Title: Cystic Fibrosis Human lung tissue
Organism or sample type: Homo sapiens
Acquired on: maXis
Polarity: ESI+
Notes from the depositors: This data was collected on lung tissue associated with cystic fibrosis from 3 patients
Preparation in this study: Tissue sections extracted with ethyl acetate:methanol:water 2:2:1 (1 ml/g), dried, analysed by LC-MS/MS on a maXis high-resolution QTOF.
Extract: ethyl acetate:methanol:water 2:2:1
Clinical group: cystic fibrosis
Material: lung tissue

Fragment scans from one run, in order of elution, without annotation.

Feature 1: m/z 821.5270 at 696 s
peak_mz | Height
--- | ---
184.072 | 1.000
337.272 | 0.219
338.275 | 0.095
339.287 | 0.121
363.285 | 0.095
385.277 | 0.124
457.237 | 0.094
756.538 | 0.113
760.577 | 0.118
819.505 | 0.209

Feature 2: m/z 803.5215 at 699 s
peak_mz | Height
--- | ---
146.980 | 0.145
184.074 | 1.000
325.281 | 0.072
339.290 | 0.181
385.274 | 0.082
782.570 | 0.087
785.514 | 0.073
800.521 | 0.083
800.576 | 0.139
800.630 | 0.091

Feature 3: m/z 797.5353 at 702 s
peak_mz | Height
--- | ---
125.001 | 0.058
146.981 | 0.083
184.074 | 1.000
185.078 | 0.089
339.290 | 0.141
361.274 | 0.088
793.500 | 0.066
794.501 | 0.066
794.612 | 0.174
795.615 | 0.149

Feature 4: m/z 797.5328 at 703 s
peak_mz | Height
--- | ---
124.997 | 0.058
184.075 | 1.000
185.076 | 0.106
339.289 | 0.227
340.292 | 0.060
361.273 | 0.100
794.503 | 0.066
794.602 | 0.124
795.611 | 0.116

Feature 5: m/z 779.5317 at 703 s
peak_mz | Height
--- | ---
146.983 | 0.330
184.074 | 1.000
185.078 | 0.072
339.290 | 0.084
467.257 | 0.063
577.517 | 0.191
599.499 | 0.166
723.490 | 0.086
776.588 | 0.054
779.538 | 0.159

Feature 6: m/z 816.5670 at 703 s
peak_mz | Height
--- | ---
184.074 | 0.187
339.290 | 1.000
340.292 | 0.244
361.274 | 0.359
362.277 | 0.110
481.230 | 0.044

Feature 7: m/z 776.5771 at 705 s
peak_mz | Height
--- | ---
125.000 | 0.049
146.979 | 0.046
184.074 | 1.000
185.077 | 0.063
186.070 | 0.048
339.288 | 0.133
361.273 | 0.087
773.623 | 0.079
774.592 | 0.108
776.578 | 0.072

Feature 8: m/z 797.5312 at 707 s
peak_mz | Height
--- | ---
120.966 | 0.065
184.074 | 1.000
337.273 | 0.138
339.290 | 0.302
340.292 | 0.079
361.274 | 0.143
459.245 | 0.082
794.606 | 0.083
795.512 | 0.187
795.597 | 0.089

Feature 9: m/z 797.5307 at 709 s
peak_mz | Height
--- | ---
184.073 | 1.000
337.275 | 0.230
339.289 | 0.386
340.294 | 0.102
361.273 | 0.125
457.231 | 0.153
459.248 | 0.109
794.601 | 0.142
795.515 | 0.363
795.605 | 0.128

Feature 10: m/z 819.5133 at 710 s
peak_mz | Height
--- | ---
184.073 | 0.733
339.290 | 0.867
340.292 | 0.637
341.291 | 0.231
361.272 | 0.432
362.279 | 0.339
363.289 | 0.327
459.251 | 0.321
817.498 | 0.824
819.517 | 1.000

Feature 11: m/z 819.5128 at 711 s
peak_mz | Height
--- | ---
184.073 | 0.947
339.291 | 0.602
340.295 | 0.302
361.273 | 0.267
363.289 | 0.212
461.205 | 0.279
463.219 | 0.391
481.235 | 0.367
817.499 | 1.000
819.512 | 0.741

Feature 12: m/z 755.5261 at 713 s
peak_mz | Height
--- | ---
146.982 | 0.044
184.074 | 1.000

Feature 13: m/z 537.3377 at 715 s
peak_mz | Height
--- | ---
383.203 | 0.040
537.340 | 1.000

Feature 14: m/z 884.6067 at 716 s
peak_mz | Height
--- | ---
184.072 | 0.074
347.093 | 0.039
461.203 | 0.042
463.213 | 0.028
464.225 | 0.038
722.536 | 0.026
817.495 | 0.103
818.499 | 0.037
884.607 | 1.000

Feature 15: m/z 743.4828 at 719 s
peak_mz | Height
--- | ---
184.073 | 1.000
195.001 | 0.170
549.486 | 0.082
550.491 | 0.174
551.493 | 0.065
743.485 | 0.237

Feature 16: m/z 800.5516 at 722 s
peak_mz | Height
--- | ---
124.999 | 0.054
146.982 | 0.068
184.073 | 1.000
185.074 | 0.084
339.288 | 0.076
361.268 | 0.052
363.286 | 0.110
796.616 | 0.097
797.627 | 0.095
798.629 | 0.119

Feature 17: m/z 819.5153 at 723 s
peak_mz | Height
--- | ---
184.074 | 0.555
195.003 | 0.481
313.274 | 0.177
339.289 | 1.000
340.294 | 0.362
363.289 | 0.974
364.293 | 0.407
459.250 | 0.171
627.529 | 0.210
819.516 | 0.314

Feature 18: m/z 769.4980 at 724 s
peak_mz | Height
--- | ---
146.982 | 0.049
184.073 | 1.000
185.077 | 0.059
195.002 | 0.297
575.502 | 0.078
576.508 | 0.200
577.510 | 0.168
629.539 | 0.048
760.586 | 0.088
769.497 | 0.356

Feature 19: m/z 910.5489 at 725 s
peak_mz | Height
--- | ---
283.019 | 1.000
284.022 | 0.123
341.301 | 0.169
627.537 | 0.170
628.533 | 0.140
629.541 | 0.234
630.544 | 0.091
649.521 | 0.142
650.513 | 0.098
910.545 | 0.277

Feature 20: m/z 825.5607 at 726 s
peak_mz | Height
--- | ---
184.073 | 1.000
339.286 | 0.145
389.303 | 0.147
756.543 | 0.140
808.576 | 0.086
821.538 | 0.085
822.541 | 0.110
822.638 | 0.091
823.545 | 0.086
823.644 | 0.113

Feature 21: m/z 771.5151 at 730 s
peak_mz | Height
--- | ---
184.073 | 1.000
195.002 | 0.114
313.275 | 0.223
314.276 | 0.181
339.288 | 0.253
340.293 | 0.141
433.230 | 0.084
459.251 | 0.071
769.504 | 0.088
771.510 | 0.350

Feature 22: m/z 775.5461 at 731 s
peak_mz | Height
--- | ---
146.979 | 0.090
184.073 | 0.894
185.074 | 0.120
339.288 | 1.000
340.291 | 0.266
433.230 | 0.083
771.509 | 0.123
772.510 | 0.109
772.612 | 0.241
773.618 | 0.157

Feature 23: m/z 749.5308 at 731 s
peak_mz | Height
--- | ---
184.073 | 1.000
185.075 | 0.089
313.272 | 0.511
314.278 | 0.120
339.288 | 0.504
340.290 | 0.123
341.300 | 0.056
563.505 | 0.068
746.593 | 0.174
747.607 | 0.147

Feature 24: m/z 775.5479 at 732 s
peak_mz | Height
--- | ---
146.982 | 0.095
184.074 | 0.879
339.289 | 1.000
340.292 | 0.457
341.292 | 0.089
771.513 | 0.117
772.521 | 0.168
772.621 | 0.301
773.515 | 0.072
773.621 | 0.213

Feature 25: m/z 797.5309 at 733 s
peak_mz | Height
--- | ---
184.074 | 0.693
195.002 | 0.091
339.289 | 1.000
340.293 | 0.813
341.295 | 0.177
459.248 | 0.310
460.250 | 0.092
794.596 | 0.099
795.508 | 0.111
797.530 | 0.673

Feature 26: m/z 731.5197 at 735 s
peak_mz | Height
--- | ---
184.073 | 1.000

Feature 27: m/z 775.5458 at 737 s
peak_mz | Height
--- | ---
184.074 | 0.752
339.288 | 1.000
340.290 | 0.236
341.296 | 0.041
433.236 | 0.044
460.242 | 0.042
771.515 | 0.044
772.520 | 0.071
772.611 | 0.097
773.619 | 0.074

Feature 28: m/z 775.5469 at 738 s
peak_mz | Height
--- | ---
124.999 | 0.043
184.073 | 0.539
185.077 | 0.042
339.290 | 1.000
340.292 | 0.302
589.516 | 0.051
771.509 | 0.042
772.528 | 0.057
772.624 | 0.086
773.624 | 0.055

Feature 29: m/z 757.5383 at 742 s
peak_mz | Height
--- | ---
184.074 | 1.000
185.075 | 0.047

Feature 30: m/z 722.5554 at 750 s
peak_mz | Height
--- | ---
125.002 | 0.059
146.980 | 0.053
184.073 | 0.312
185.082 | 0.047
521.452 | 0.044
667.416 | 0.058
720.596 | 0.133
722.556 | 1.000

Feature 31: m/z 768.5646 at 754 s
peak_mz | Height
--- | ---
146.981 | 0.158
184.073 | 1.000
185.077 | 0.068
313.271 | 0.158
339.290 | 0.209
340.295 | 0.141
752.524 | 0.119
753.521 | 0.079
766.570 | 0.097
768.564 | 0.113

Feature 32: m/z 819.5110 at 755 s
peak_mz | Height
--- | ---
146.983 | 0.196
184.073 | 1.000
339.287 | 0.334
340.295 | 0.178
363.291 | 0.231
365.303 | 0.208
463.220 | 0.619
627.534 | 0.318
628.537 | 0.358
819.512 | 0.490

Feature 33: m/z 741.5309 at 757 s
peak_mz | Height
--- | ---
109.102 | 0.048
184.074 | 0.504
239.237 | 0.099
313.274 | 0.089
551.503 | 1.000
552.504 | 0.349
553.511 | 0.113
599.503 | 0.166
600.511 | 0.065

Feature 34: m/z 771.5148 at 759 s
peak_mz | Height
--- | ---
184.074 | 0.881
185.077 | 0.078
195.003 | 1.000
339.289 | 0.099
577.521 | 0.173
578.522 | 0.570
579.525 | 0.269
580.523 | 0.076
768.557 | 0.072
771.513 | 0.837

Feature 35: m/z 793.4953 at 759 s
peak_mz | Height
--- | ---
184.074 | 0.820
198.975 | 0.218
337.274 | 0.151
339.290 | 1.000
340.293 | 0.243
341.305 | 0.092
603.532 | 0.215
739.525 | 0.141
789.614 | 0.135
793.495 | 0.299

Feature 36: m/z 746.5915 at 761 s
peak_mz | Height
--- | ---
184.073 | 1.000
185.076 | 0.092
195.002 | 0.363
239.239 | 0.074
361.271 | 0.167
577.520 | 0.266
578.523 | 0.136
607.510 | 0.106
744.586 | 0.097
746.591 | 0.234

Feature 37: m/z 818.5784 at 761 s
peak_mz | Height
--- | ---
184.073 | 0.750
185.076 | 0.109
339.293 | 0.152
341.305 | 0.279
363.290 | 0.154
627.535 | 1.000
628.537 | 0.397
629.538 | 0.139
799.546 | 0.106
814.641 | 0.100

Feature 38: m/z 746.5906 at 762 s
peak_mz | Height
--- | ---
184.073 | 1.000
195.001 | 0.183
313.270 | 0.090
339.290 | 0.089
361.275 | 0.101
577.518 | 0.214
578.527 | 0.069
744.493 | 0.085
744.575 | 0.105
746.591 | 0.242

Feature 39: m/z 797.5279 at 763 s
peak_mz | Height
--- | ---
184.073 | 1.000
195.002 | 0.317
339.290 | 0.244
340.290 | 0.177
604.534 | 0.286
605.535 | 0.259
606.546 | 0.160
793.496 | 0.193
794.500 | 0.304
797.526 | 0.645

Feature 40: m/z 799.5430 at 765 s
peak_mz | Height
--- | ---
146.981 | 0.372
184.073 | 1.000
185.078 | 0.194
195.003 | 0.703
339.285 | 0.216
459.246 | 0.190
619.463 | 0.202
656.568 | 0.132
797.529 | 0.813
799.539 | 0.171

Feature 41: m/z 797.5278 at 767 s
peak_mz | Height
--- | ---
146.982 | 0.119
184.074 | 1.000
195.002 | 0.622
198.973 | 0.245
603.535 | 0.136
604.539 | 0.272
605.534 | 0.252
793.492 | 0.153
794.499 | 0.138
797.525 | 0.613

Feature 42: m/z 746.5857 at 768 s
peak_mz | Height
--- | ---
97.067 | 0.043
184.073 | 1.000
185.077 | 0.136
339.287 | 0.073
388.263 | 0.080
577.517 | 0.269
578.517 | 0.087
744.507 | 0.056
744.586 | 0.113
746.589 | 0.187

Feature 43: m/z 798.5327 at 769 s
peak_mz | Height
--- | ---
184.073 | 1.000
185.075 | 0.116
195.003 | 0.764
459.240 | 0.144
603.536 | 0.140
604.532 | 0.165
605.536 | 0.159
655.566 | 0.131
796.613 | 0.165
798.533 | 0.414

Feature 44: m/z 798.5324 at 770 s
peak_mz | Height
--- | ---
176.994 | 0.117
184.074 | 0.902
185.075 | 0.185
195.003 | 1.000
266.254 | 0.109
603.532 | 0.146
605.543 | 0.172
655.566 | 0.201
796.616 | 0.200
798.534 | 0.538

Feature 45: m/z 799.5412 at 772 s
peak_mz | Height
--- | ---
146.982 | 0.238
184.073 | 1.000
185.076 | 0.105
195.004 | 0.870
619.468 | 0.135
782.575 | 0.143
796.609 | 0.174
797.529 | 0.680
797.621 | 0.212
799.530 | 0.164

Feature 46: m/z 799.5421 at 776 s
peak_mz | Height
--- | ---
146.979 | 0.171
184.073 | 1.000
185.077 | 0.135
195.003 | 0.856
265.251 | 0.113
459.250 | 0.094
603.540 | 0.138
655.577 | 0.111
796.619 | 0.227
797.532 | 0.983

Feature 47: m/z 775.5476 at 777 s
peak_mz | Height
--- | ---
146.983 | 0.196
184.073 | 1.000
195.001 | 0.298
339.289 | 0.138
603.532 | 0.136
771.516 | 0.166
772.519 | 0.163
772.604 | 0.103
773.525 | 0.103
773.614 | 0.097

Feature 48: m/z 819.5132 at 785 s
peak_mz | Height
--- | ---
146.984 | 0.089
184.073 | 1.000
185.075 | 0.089
198.975 | 0.416
339.291 | 0.093
363.289 | 0.135
367.316 | 0.090
515.271 | 0.102
569.455 | 0.089
819.515 | 0.383

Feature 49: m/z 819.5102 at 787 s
peak_mz | Height
--- | ---
146.982 | 0.131
184.074 | 1.000
198.975 | 0.526
216.986 | 0.174
339.288 | 0.131
627.534 | 0.182
629.542 | 0.090
815.625 | 0.089
816.560 | 0.093
819.506 | 0.583

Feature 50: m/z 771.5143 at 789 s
peak_mz | Height
--- | ---
124.999 | 0.062
146.982 | 0.081
184.073 | 1.000
195.001 | 0.343
577.514 | 0.060
578.522 | 0.191
579.517 | 0.108
768.550 | 0.173
769.556 | 0.134
771.517 | 0.316

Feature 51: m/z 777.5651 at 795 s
peak_mz | Height
--- | ---
146.982 | 0.186
184.074 | 1.000
185.076 | 0.044
339.290 | 0.279
340.291 | 0.076
341.306 | 0.091
591.523 | 0.049
603.535 | 0.058
719.452 | 0.044
775.534 | 0.048

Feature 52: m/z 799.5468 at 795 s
peak_mz | Height
--- | ---
184.074 | 1.000
195.005 | 0.412
339.291 | 0.273
340.292 | 0.167
341.305 | 0.222
461.264 | 0.366
462.266 | 0.143
796.621 | 0.163
797.533 | 0.323
799.542 | 0.380

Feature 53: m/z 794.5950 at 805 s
peak_mz | Height
--- | ---
146.982 | 0.075
184.073 | 1.000
185.075 | 0.104
195.005 | 0.062
339.287 | 0.478
340.290 | 0.156
341.304 | 0.144
603.529 | 0.217
604.533 | 0.092
794.598 | 0.184

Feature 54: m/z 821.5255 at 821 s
peak_mz | Height
--- | ---
125.000 | 0.111
146.982 | 0.393
184.073 | 1.000
185.078 | 0.099
339.294 | 0.147
465.243 | 0.098
805.548 | 0.092
807.580 | 0.092
808.583 | 0.105
821.521 | 0.166

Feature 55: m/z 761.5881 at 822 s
peak_mz | Height
--- | ---
184.074 | 1.000
185.076 | 0.079
757.560 | 0.092
758.559 | 0.078
761.587 | 0.083

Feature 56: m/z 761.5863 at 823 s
peak_mz | Height
--- | ---
184.074 | 1.000
185.077 | 0.099
757.554 | 0.142
758.559 | 0.097
761.587 | 0.091

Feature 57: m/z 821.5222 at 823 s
peak_mz | Height
--- | ---
146.981 | 0.322
184.073 | 1.000
185.074 | 0.100
465.236 | 0.112
629.540 | 0.093
645.488 | 0.092
752.512 | 0.124
807.572 | 0.097
808.582 | 0.174
821.523 | 0.163

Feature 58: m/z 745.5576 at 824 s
peak_mz | Height
--- | ---
146.981 | 0.079
184.074 | 1.000
185.077 | 0.087
364.256 | 0.081
385.271 | 0.063
600.493 | 0.048
725.556 | 0.048
745.555 | 0.132

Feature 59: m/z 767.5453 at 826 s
peak_mz | Height
--- | ---
146.982 | 0.082
184.074 | 1.000
185.074 | 0.069
625.519 | 0.163
626.522 | 0.099
725.553 | 0.088
756.553 | 0.065
764.558 | 0.142
765.562 | 0.162
767.546 | 0.098

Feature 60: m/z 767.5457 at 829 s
peak_mz | Height
--- | ---
146.980 | 0.138
184.072 | 1.000
185.074 | 0.068
577.514 | 0.064
625.517 | 0.140
626.521 | 0.058
725.549 | 0.089
764.560 | 0.097
765.552 | 0.048
767.544 | 0.110

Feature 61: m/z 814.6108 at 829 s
peak_mz | Height
--- | ---
124.998 | 0.053
146.982 | 0.084
184.073 | 1.000
185.075 | 0.099
804.551 | 0.066
810.592 | 0.094
811.590 | 0.076
811.665 | 0.062
812.610 | 0.227
814.619 | 0.097

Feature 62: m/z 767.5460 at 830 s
peak_mz | Height
--- | ---
146.980 | 0.100
184.073 | 1.000
185.075 | 0.069
542.485 | 0.059
625.516 | 0.104
626.518 | 0.072
725.546 | 0.082
730.529 | 0.066
764.562 | 0.058
767.547 | 0.091

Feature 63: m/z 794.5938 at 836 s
peak_mz | Height
--- | ---
146.981 | 0.076
184.073 | 1.000
185.076 | 0.067
782.568 | 0.214
783.567 | 0.094
792.587 | 0.087
794.593 | 0.065

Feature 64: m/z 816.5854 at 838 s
peak_mz | Height
--- | ---
146.980 | 0.119
184.073 | 1.000
185.076 | 0.129
186.076 | 0.061
621.480 | 0.069
804.556 | 0.089
812.616 | 0.110
813.617 | 0.157
813.688 | 0.103
814.613 | 0.161

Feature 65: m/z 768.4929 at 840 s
peak_mz | Height
--- | ---
164.006 | 0.057
167.980 | 0.078
184.074 | 1.000
185.077 | 0.120
339.291 | 0.043
625.518 | 0.185
626.520 | 0.072
725.566 | 0.053
766.568 | 0.264
768.495 | 0.298

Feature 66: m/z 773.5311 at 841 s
peak_mz | Height
--- | ---
146.981 | 0.106
164.010 | 0.093
184.073 | 1.000
185.076 | 0.099
746.504 | 0.094
769.493 | 0.139
770.511 | 0.126
770.574 | 0.117
771.562 | 0.156
773.526 | 0.093

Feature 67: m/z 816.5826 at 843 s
peak_mz | Height
--- | ---
146.982 | 0.101
184.073 | 1.000
185.077 | 0.121
804.550 | 0.115
812.611 | 0.091
813.619 | 0.140
813.673 | 0.083
814.551 | 0.097
814.631 | 0.112
816.593 | 0.117

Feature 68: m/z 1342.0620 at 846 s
peak_mz | Height
--- | ---
621.488 | 0.059
745.477 | 0.100
746.485 | 0.058
804.551 | 1.000
805.553 | 0.330
806.553 | 0.153
807.555 | 0.054
808.572 | 0.098

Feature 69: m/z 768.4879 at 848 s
peak_mz | Height
--- | ---
146.983 | 0.085
164.007 | 0.064
167.979 | 0.101
184.073 | 1.000
185.076 | 0.068
625.522 | 0.112
626.513 | 0.073
725.557 | 0.156
766.557 | 0.367
768.487 | 0.423

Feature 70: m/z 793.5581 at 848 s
peak_mz | Height
--- | ---
184.073 | 1.000
185.074 | 0.063
605.546 | 0.129
606.552 | 0.064
621.483 | 0.060
782.565 | 0.164
783.570 | 0.079
789.616 | 0.048
790.563 | 0.066
791.579 | 0.049

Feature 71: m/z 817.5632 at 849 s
peak_mz | Height
--- | ---
146.980 | 0.160
184.072 | 1.000
185.076 | 0.171
621.481 | 0.133
804.549 | 0.343
805.544 | 0.161
808.577 | 0.117
813.622 | 0.114
814.558 | 0.134
814.633 | 0.150

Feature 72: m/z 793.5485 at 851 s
peak_mz | Height
--- | ---
146.982 | 0.099
184.073 | 1.000
185.075 | 0.081
605.550 | 0.327
606.553 | 0.174
725.553 | 0.077
782.567 | 0.147
783.577 | 0.119
790.566 | 0.119
791.570 | 0.072

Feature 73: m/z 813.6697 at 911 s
peak_mz | Height
--- | ---
133.101 | 0.052
146.983 | 0.046
184.074 | 1.000
185.074 | 0.100
186.077 | 0.053
208.000 | 0.071
809.588 | 0.245
810.594 | 0.223
811.589 | 0.098
813.672 | 0.053

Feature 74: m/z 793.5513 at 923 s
peak_mz | Height
--- | ---
184.074 | 1.000
185.074 | 0.117
186.075 | 0.060
542.491 | 0.080
605.554 | 0.092
606.556 | 0.065
728.512 | 0.065
782.565 | 0.179
790.575 | 0.096
790.618 | 0.076

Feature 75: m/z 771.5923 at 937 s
peak_mz | Height
--- | ---
146.981 | 0.103
184.073 | 1.000
185.076 | 0.072
707.541 | 0.049
728.521 | 0.060
732.554 | 0.056
754.529 | 0.050
755.548 | 0.061
768.576 | 0.051
769.597 | 0.048

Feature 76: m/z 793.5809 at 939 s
peak_mz | Height
--- | ---
146.982 | 0.048
184.073 | 1.000
185.076 | 0.065
605.547 | 0.091
606.548 | 0.070
782.572 | 0.057
783.578 | 0.055
790.584 | 0.069
791.575 | 0.064
793.585 | 0.066

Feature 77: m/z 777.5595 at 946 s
peak_mz | Height
--- | ---
98.985 | 0.040
125.002 | 0.055
146.980 | 0.084
184.074 | 1.000
754.530 | 0.047
774.605 | 0.052
775.599 | 0.043

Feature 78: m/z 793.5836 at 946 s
peak_mz | Height
--- | ---
184.073 | 1.000
185.077 | 0.094
605.547 | 0.203
606.549 | 0.092
728.516 | 0.051
733.554 | 0.048
789.621 | 0.067
790.565 | 0.073
790.614 | 0.081
793.580 | 0.081

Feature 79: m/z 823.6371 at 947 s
peak_mz | Height
--- | ---
146.981 | 0.172
184.073 | 1.000
185.074 | 0.093
549.488 | 0.085
571.454 | 0.093
754.537 | 0.129
755.538 | 0.173
820.590 | 0.097
821.587 | 0.095
823.635 | 0.134

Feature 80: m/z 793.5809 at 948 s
peak_mz | Height
--- | ---
124.999 | 0.059
146.981 | 0.122
184.073 | 1.000
185.075 | 0.166
605.547 | 0.122
606.554 | 0.131
732.545 | 0.053
789.606 | 0.084
790.571 | 0.045
790.614 | 0.069

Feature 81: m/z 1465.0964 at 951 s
peak_mz | Height
--- | ---
184.072 | 1.000
706.524 | 0.087
728.508 | 0.128
732.549 | 0.798
733.551 | 0.483
734.564 | 0.167
754.522 | 0.149
755.532 | 0.111
1461.062 | 0.087
1465.091 | 0.341

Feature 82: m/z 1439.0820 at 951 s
peak_mz | Height
--- | ---
184.073 | 1.000
185.071 | 0.076
198.089 | 0.073
703.572 | 0.076
706.538 | 0.276
707.533 | 0.159
729.520 | 0.059
732.549 | 0.293
733.559 | 0.196
1439.093 | 0.182

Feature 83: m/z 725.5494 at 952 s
peak_mz | Height
--- | ---
119.088 | 0.101
146.981 | 0.443
184.074 | 1.000
361.275 | 0.397
364.262 | 0.148
523.472 | 0.199
542.491 | 0.184
545.456 | 0.118
583.509 | 0.127
725.551 | 0.427

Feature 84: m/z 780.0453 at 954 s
peak_mz | Height
--- | ---
184.075 | 1.000

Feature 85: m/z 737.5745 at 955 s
peak_mz | Height
--- | ---
184.075 | 1.000
185.077 | 0.221
186.078 | 0.079
733.560 | 0.395
734.562 | 0.276
735.567 | 0.102

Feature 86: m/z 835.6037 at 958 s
peak_mz | Height
--- | ---
124.999 | 0.057
184.074 | 1.000
185.075 | 0.151
651.533 | 0.103
732.548 | 0.046
831.576 | 0.052
832.576 | 0.056
833.583 | 0.045
833.634 | 0.043
835.606 | 0.194

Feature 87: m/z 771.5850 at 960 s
peak_mz | Height
--- | ---
146.982 | 0.168
184.074 | 1.000
732.552 | 0.050
733.555 | 0.049
754.536 | 0.087
755.550 | 0.070
758.570 | 0.096
759.570 | 0.047
768.583 | 0.070
769.588 | 0.048

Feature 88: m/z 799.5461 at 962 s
peak_mz | Height
--- | ---
125.002 | 0.073
146.982 | 0.128
184.073 | 1.000
185.076 | 0.087
195.003 | 0.105
606.549 | 0.094
781.549 | 0.118
796.615 | 0.132
797.625 | 0.083
799.543 | 0.095

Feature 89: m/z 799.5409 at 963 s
peak_mz | Height
--- | ---
146.980 | 0.262
184.072 | 1.000
185.073 | 0.116
195.002 | 0.153
607.549 | 0.128
754.527 | 0.091
780.548 | 0.145
796.610 | 0.244
797.625 | 0.176
799.537 | 0.106

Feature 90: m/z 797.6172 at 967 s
peak_mz | Height
--- | ---
146.980 | 0.105
184.073 | 1.000
185.075 | 0.093
186.080 | 0.054
605.548 | 0.194
606.551 | 0.189
758.566 | 0.056
780.551 | 0.088
794.608 | 0.088
795.598 | 0.052

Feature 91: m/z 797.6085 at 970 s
peak_mz | Height
--- | ---
146.980 | 0.254
184.072 | 1.000
185.074 | 0.104
195.002 | 0.104
605.538 | 0.312
606.547 | 0.180
758.567 | 0.074
780.548 | 0.107
794.600 | 0.086
797.620 | 0.091

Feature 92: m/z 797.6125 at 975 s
peak_mz | Height
--- | ---
146.984 | 0.139
184.074 | 1.000
185.076 | 0.116
195.003 | 0.089
605.552 | 0.240
606.552 | 0.129
780.552 | 0.108
781.563 | 0.109
795.599 | 0.112
797.621 | 0.128

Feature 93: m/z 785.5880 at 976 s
peak_mz | Height
--- | ---
184.075 | 1.000
185.076 | 0.064
782.566 | 0.077
783.570 | 0.049
785.588 | 0.106

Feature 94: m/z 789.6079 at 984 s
peak_mz | Height
--- | ---
146.982 | 0.043
184.074 | 1.000
185.077 | 0.115
605.548 | 0.042
785.589 | 0.160
786.594 | 0.234
787.601 | 0.122
789.607 | 0.043

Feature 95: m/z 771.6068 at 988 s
peak_mz | Height
--- | ---
146.983 | 0.080
184.074 | 1.000
185.076 | 0.105
186.077 | 0.043
758.572 | 0.114
759.574 | 0.051
767.581 | 0.198
768.580 | 0.146
769.581 | 0.062

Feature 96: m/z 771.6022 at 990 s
peak_mz | Height
--- | ---
146.982 | 0.103
184.074 | 1.000
185.077 | 0.114
758.573 | 0.106
759.572 | 0.055
767.581 | 0.235
768.580 | 0.150
769.585 | 0.044

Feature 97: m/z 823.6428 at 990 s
peak_mz | Height
--- | ---
146.982 | 0.133
184.074 | 1.000
185.076 | 0.146
198.973 | 0.094
571.474 | 0.081
754.546 | 0.090
766.577 | 0.104
819.613 | 0.082
820.626 | 0.122
823.643 | 0.156

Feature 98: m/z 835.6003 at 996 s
peak_mz | Height
--- | ---
120.962 | 0.064
146.981 | 0.120
184.074 | 1.000
185.075 | 0.086
207.998 | 0.093
575.508 | 0.064
651.534 | 0.115
653.552 | 0.149
831.570 | 0.093
835.604 | 0.325

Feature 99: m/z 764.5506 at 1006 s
peak_mz | Height
--- | ---
125.000 | 0.041
184.074 | 1.000
185.077 | 0.082
341.305 | 0.045
627.534 | 0.176
760.575 | 0.056

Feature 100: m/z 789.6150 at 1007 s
peak_mz | Height
--- | ---
184.074 | 1.000
185.077 | 0.118
785.590 | 0.139
786.592 | 0.140
787.598 | 0.059
